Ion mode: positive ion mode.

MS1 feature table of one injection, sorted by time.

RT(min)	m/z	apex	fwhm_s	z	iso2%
3.15	186.958	2.9e1	6	-	-
3.15	139.025	1.1e1	8	-	-
3.19	112.962	1.1e1	6	-	-
3.20	192.070	2.1e1	4	-	-
3.21	192.066	1.7e1	6	-	-
3.23	353.087	3.0e1	2	-	-
3.23	231.056	1.5e1	4	-	-
3.23	165.056	1.3e1	4	-	-
3.26	111.021	2.9e1	22	-	-
3.29	115.962	1.1e1	6	-	-
3.30	114.973	1.3e1	9	-	-
3.30	145.934	1.3e1	4	-	-
3.31	338.091	4.7e1	3	-	-
3.31	359.226	4.5e1	3	-	-
3.31	420.144	2.2e1	6	-	-
3.31	111.986	1.3e1	4	-	-
3.33	419.125	1.3e1	4	-	-
3.34	305.158	2.0e1	4	-	-
3.35	261.146	5.1e1	2	-	-
3.35	757.219	3.3e1	5	-	-
3.37	581.143	1.4e1	4	-	-
3.39	113.964	5.2e1	19	-	-
3.42	341.134	1.2e1	4	-	-
3.45	141.960	3.7e1	26	-	-
3.47	111.983	1.3e1	10	-	-
3.51	611.155	5.1e1	4	-	-
3.53	110.016	1.1e1	3	-	-
3.53	186.960	2.5e1	17	-	-
3.56	334.035	4.8e1	3	-	-
3.56	117.092	4.2e1	2	-	-
3.56	279.140	2.8e1	4	-	-
3.57	743.206	3.1e1	3	-	-
3.58	436.172	2.4e1	7	-	-
3.58	377.180	1.6e1	4	-	-
3.59	295.126	3.2e1	3	-	-
3.61	608.102	6.0e1	2	2	-
3.61	1214.213	5.5e1	3	-	-
3.61	597.140	3.3e1	4	-	-
3.61	338.549	1.6e1	3	-	-
3.64	141.960	3.4e1	5	-	-
3.65	177.056	5.8e1	6	-	-
3.67	727.206	2.6e1	3	-	-
3.67	444.213	1.2e1	3	-	-
3.68	449.105	4.4e1	4	-	-
3.68	467.124	3.8e1	4	-	-
3.70	112.013	1.1e1	5	-	-
3.70	147.047	2.7e1	2	-	-
3.70	221.065	1.6e1	5	-	-
3.71	113.965	5.1e1	24	-	-
3.71	621.223	3.2e1	3	-	-
3.71	616.265	2.1e1	2	-	-
3.72	111.983	2.0e1	4	-	-
3.72	112.957	1.4e1	3	-	-
3.72	744.186	1.3e1	4	-	-
3.75	406.162	2.1e1	3	-	-
3.75	401.155	1.7e1	3	-	-
3.77	245.191	1.9e1	4	-	-
3.78	409.177	2.3e1	3	-	-
3.80	924.629	2.6e1	4	2	-
3.80	318.037	1.6e1	4	-	-
3.81	681.073	5.1e1	4	1	-
3.81	1795.349	5.0e1	3	1	-
3.81	680.071	4.8e1	5	-	-
3.81	585.028	4.1e1	5	-	-
3.81	1217.206	3.8e1	4	-	-
3.81	338.547	3.0e1	6	-	-
3.81	1164.317	2.1e1	3	-	-
3.81	724.054	2.3e1	4	-	-
3.81	186.952	1.8e1	5	-	-
3.81	924.126	1.4e1	4	-	-
3.82	682.063	1.7e1	2	-	-
3.83	177.057	1.2e1	4	-	-
3.84	393.213	1.7e1	4	-	-
3.84	343.131	1.6e1	3	-	-
3.85	406.167	3.4e1	6	-	-
3.85	727.212	2.5e1	5	-	-
3.86	634.569	1.4e1	3	-	-
3.87	600.095	2.8e1	4	-	-
3.87	1185.288	1.5e1	4	-	-
3.88	619.084	2.7e1	5	-	-
3.88	600.615	2.5e1	3	2	-
3.88	580.917	2.3e1	4	-	-
3.89	1151.294	3.2e1	2	-	-
3.89	1201.230	2.0e1	3	-	-
3.89	636.084	1.7e1	4	-	-
3.89	310.045	1.3e1	4	-	-
3.89	225.147	1.1e1	4	-	-
3.90	1182.203	2.5e1	2	-	-
3.91	233.085	5.4e1	3	-	-
3.91	463.179	5.1e1	3	-	-
3.92	325.052	1.7e1	3	-	-
3.92	625.150	1.6e1	4	-	-
3.92	1230.250	1.3e1	4	-	-
3.93	667.084	4.9e1	3	-	-
3.93	627.149	3.3e1	4	-	-
3.93	662.077	1.9e1	4	-	-
3.94	545.043	3.2e1	4	-	-
3.94	630.132	1.2e1	3	-	-
3.95	659.150	1.5e1	3	-	-
3.96	112.013	1.1e1	2	-	-
